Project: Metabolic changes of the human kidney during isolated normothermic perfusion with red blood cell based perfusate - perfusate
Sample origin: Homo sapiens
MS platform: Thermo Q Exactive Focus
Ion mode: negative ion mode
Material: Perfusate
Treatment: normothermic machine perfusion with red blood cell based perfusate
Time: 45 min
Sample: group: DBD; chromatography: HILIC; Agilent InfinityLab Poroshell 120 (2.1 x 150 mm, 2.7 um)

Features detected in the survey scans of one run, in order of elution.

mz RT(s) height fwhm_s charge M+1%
394.332 78 7.6e4 12 - -
327.163 78 6.5e4 4 - -
376.073 78 5.7e4 4 - -
152.939 78 3.6e4 57 - -
445.084 78 1.7e5 15 - -
338.999 78 6.9e4 12 - -
171.831 78 6.3e4 66 - -
308.060 78 5.7e4 18 - -
336.327 78 5.4e4 10 - -
194.082 78 4.7e4 6 - -
489.277 78 4.3e4 6 - -
344.037 78 4.3e4 15 - -
330.034 78 4.1e4 4 - -
390.076 78 3.8e4 5 - -
359.047 79 1.9e5 5 1 23
323.104 79 5.5e4 3 - -
372.303 79 4.4e4 6 - -
130.957 79 4.0e4 55 - -
382.332 79 9.4e4 9 1 29
196.025 79 8.0e4 3 - -
370.060 79 6.8e4 16 - -
267.054 79 6.3e4 13 - -
452.072 79 6.0e4 5 - -
417.322 79 5.8e4 11 - -
234.096 79 5.0e4 5 - -
389.093 79 4.8e4 4 - -
299.080 79 2.9e5 5 - -
285.065 79 9.8e4 4 - -
340.997 79 5.6e4 11 - -
424.379 79 4.8e4 6 - -
270.097 79 4.3e4 3 - -
412.343 79 4.1e4 3 - -
300.080 79 3.7e4 4 - -
119.976 79 3.7e4 4 - -
153.992 79 3.5e4 21 - -
433.066 79 3.4e4 7 - -
285.207 80 2.9e5 4 1 18
231.077 80 1.2e5 5 1 21
223.134 80 8.6e4 5 - -
127.001 80 7.3e4 60 - -
259.028 80 1.3e5 11 - -
398.353 80 1.0e5 12 - -
285.091 80 6.2e4 4 - -
166.014 80 4.5e4 8 - -
274.083 80 2.5e5 13 - -
251.092 80 2.4e5 3 1 13
141.011 80 2.0e5 11 - -
143.008 80 8.8e4 9 - -
152.986 80 5.3e4 3 - -
212.002 80 4.9e4 3 - -
528.070 81 4.8e4 9 - -
162.056 81 1.6e5 10 - -
255.081 81 6.9e4 4 - -
378.053 81 6.6e4 4 - -
229.101 81 6.6e4 4 - -
195.114 81 6.4e4 6 - -
338.063 81 5.1e4 7 - -
153.103 82 3.8e4 4 - -
201.103 82 5.4e4 3 - -
245.093 82 4.8e4 4 - -
182.988 82 4.0e4 6 - -
195.139 83 1.8e5 4 - -
96.986 83 8.8e4 18 - -
149.097 84 1.1e5 9 - -
259.137 84 1.9e5 7 - -
445.200 84 5.2e4 3 - -
537.140 84 5.0e4 3 - -
334.036 84 3.4e4 3 - -
253.098 84 3.4e4 2 - -
218.057 84 2.2e5 12 - -
335.031 84 8.9e4 4 - -
454.051 84 7.7e4 8 - -
349.979 84 6.2e4 4 - -
110.025 84 5.9e4 4 - -
272.072 84 4.1e4 11 - -
79.956 84 3.5e4 10 - -
695.310 85 3.1e5 18 1 42
331.263 85 2.3e5 6 1 23
221.104 85 2.2e5 72 - -
226.061 85 1.7e5 6 - -
232.008 85 1.0e5 5 - -
159.102 85 5.9e4 69 - -
150.002 85 5.6e4 13 - -
299.201 85 3.7e4 3 - -
333.279 85 3.5e4 1 - -
242.012 85 2.3e5 4 - -
146.025 85 1.8e5 8 - -
248.002 85 1.2e5 3 - -
211.046 85 9.2e4 6 - -
374.125 85 5.5e4 2 - -
215.122 85 4.9e4 5 - -
191.071 85 3.9e4 2 - -
242.176 85 3.6e4 10 - -
202.062 85 3.4e4 5 - -
432.087 85 8.6e4 8 - -
154.947 85 4.1e4 67 - -
257.939 86 8.1e4 63 - -
243.077 86 6.2e4 10 - -
359.083 86 7.5e4 5 - -
251.997 86 6.1e4 10 - -
208.926 86 5.4e4 5 - -
270.088 86 5.1e4 13 - -
214.047 86 4.4e4 47 - -
524.111 86 4.2e4 4 - -
372.065 86 1.6e5 7 - -
187.051 86 1.3e5 7 - -
250.145 86 8.8e4 25 - -
101.024 86 6.2e4 70 - -
450.093 86 5.1e4 5 - -
287.044 86 5.1e4 2 - -
179.071 86 4.4e4 8 - -
431.087 87 2.5e5 15 - -
363.251 87 2.4e5 5 - -
233.154 87 2.0e5 20 - -
301.060 87 1.3e5 6 - -
317.224 87 9.0e4 4 - -
344.269 87 7.9e4 5 - -
618.581 87 7.2e4 2 - -
433.066 87 5.0e4 4 - -
158.126 87 4.2e4 16 - -
298.046 87 2.6e5 7 - -
521.315 87 1.5e5 4 1 38
169.834 87 1.3e5 66 - -
290.078 87 1.1e5 10 - -
119.061 87 9.8e4 73 - -
371.120 87 8.9e4 15 - -
243.036 87 8.1e4 4 - -
523.294 87 7.5e4 3 - -
367.246 87 6.2e4 2 - -
150.009 87 4.6e4 6 - -
239.092 87 2.5e5 11 - -
322.055 87 2.1e5 20 - -
389.076 87 2.0e5 6 1 37
274.039 87 1.3e5 7 - -
365.231 87 1.1e5 4 - -
330.918 87 8.9e4 5 - -
164.091 87 8.6e4 14 - -
521.082 87 7.8e4 6 - -
448.299 87 7.1e4 4 - -
449.043 87 6.5e4 5 - -
287.205 87 6.2e4 3 - -
360.047 87 5.8e4 4 - -
433.102 87 5.5e4 4 - -
345.281 88 2.3e5 4 - -
126.905 88 1.9e5 21 - -
240.064 88 1.8e5 5 - -
375.023 88 1.7e5 5 - -
325.238 88 1.3e5 4 - -
167.836 88 1.3e5 66 - -
389.290 88 1.2e5 5 - -
172.991 88 1.1e5 11 - -
433.011 88 1.1e5 5 - -
175.124 88 9.5e4 74 - -
275.076 88 9.3e4 13 - -
357.013 88 8.4e4 7 - -
242.055 88 8.3e4 12 - -
319.152 88 8.2e4 19 - -
431.032 88 8.1e4 4 - -
446.085 88 7.9e4 13 - -
136.040 88 6.9e4 9 - -
188.986 88 6.3e4 10 - -
317.036 88 6.3e4 2 - -
113.926 88 5.7e4 6 - -
296.267 88 5.4e4 3 - -
161.097 88 3.0e5 6 - -
166.044 88 2.5e5 8 - -
339.253 88 1.6e5 4 1 30
125.061 88 1.5e5 10 - -
246.075 88 9.2e4 2 - -
137.072 88 8.2e4 72 - -
212.002 88 7.5e4 4 - -
358.992 88 7.2e4 5 - -
519.299 88 6.6e4 2 - -
389.093 88 5.0e4 4 - -
196.025 88 4.9e4 3 - -
337.311 88 2.7e5 6 - -
447.296 88 2.2e5 5 - -
301.022 88 2.2e5 5 - -
375.041 88 1.7e5 6 - -
169.050 88 1.7e5 9 - -
381.173 88 1.6e5 4 - -
387.097 88 1.5e5 6 - -
297.280 88 1.3e5 4 - -
449.061 88 1.1e5 4 - -
445.281 88 1.1e5 3 - -
324.052 88 1.0e5 15 - -
314.990 88 9.9e4 3 - -
399.219 88 8.1e4 4 - -
305.175 88 7.5e4 3 - -
209.118 88 7.0e4 5 - -
259.092 88 6.8e4 5 - -
276.932 88 6.8e4 3 - -
189.067 88 6.2e4 11 - -
189.861 88 5.4e4 13 - -
157.006 88 5.3e4 71 - -
300.025 89 3.1e5 5 - -
286.202 89 2.9e5 5 - -
329.269 89 2.7e5 5 - -
295.264 89 2.6e5 5 - -
421.280 89 2.5e5 2 - -
